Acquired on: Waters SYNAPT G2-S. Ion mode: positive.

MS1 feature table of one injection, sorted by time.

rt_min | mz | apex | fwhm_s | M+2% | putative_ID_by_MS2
1.48 | 172.977 | 4.0e2 | 39 | - |
1.48 | 321.082 | 4.0e2 | 16 | - |
1.54 | 218.138 | 5.4e3 | 16 | - |
1.54 | 203.081 | 4.7e3 | 16 | - |
1.54 | 232.064 | 3.5e3 | 13 | - |
1.54 | 407.114 | 3.0e3 | 13 | - |
1.54 | 147.047 | 2.1e3 | 13 | - |
1.62 | 183.051 | 6.2e4 | 16 | - |
1.62 | 155.056 | 4.3e3 | 20 | - |
1.62 | 333.065 | 5.2e2 | 35 | - |
1.62 | 289.088 | 4.3e2 | 20 | - |
1.67 | 262.165 | 1.9e4 | 16 | - |
1.67 | 180.088 | 1.3e4 | 16 | - |
1.67 | 125.024 | 4.3e3 | 23 | - |
1.67 | 312.129 | 3.0e3 | 20 | - |
1.67 | 150.092 | 2.6e3 | 16 | - |
1.67 | 334.111 | 1.5e3 | 15 | - |
1.67 | 160.076 | 1.0e3 | 41 | - |
1.67 | 244.063 | 6.6e2 | 16 | - |
1.67 | 142.966 | 5.4e2 | 44 | - |
1.67 | 241.951 | 5.4e2 | 24 | - |
1.75 | 167.057 | 1.0e5 | 12 | - |
1.75 | 227.103 | 7.2e3 | 23 | - |
1.75 | 346.222 | 4.5e3 | 37 | - |
1.75 | 116.071 | 2.6e3 | 37 | - |
1.75 | 209.092 | 2.1e3 | 17 | - |
1.75 | 139.003 | 1.3e3 | 12 | - |
1.75 | 138.091 | 9.5e2 | 15 | - |
1.81 | 120.081 | 1.1e5 | 17 | - | C8H10N+
1.81 | 290.159 | 3.9e4 | 17 | - |
1.81 | 166.086 | 2.8e4 | 17 | - | C9H12NO2+
1.81 | 154.050 | 1.7e4 | 23 | - |
1.81 | 256.118 | 1.1e4 | 20 | - |
1.81 | 182.079 | 6.2e3 | 20 | - |
1.81 | 221.092 | 3.7e3 | 20 | - |
1.81 | 169.098 | 2.9e3 | 17 | - |
1.81 | 171.064 | 2.7e3 | 20 | - |
1.81 | 288.124 | 2.7e3 | 28 | - |
1.81 | 127.040 | 2.6e3 | 17 | - |
1.81 | 175.087 | 2.3e3 | 45 | - |
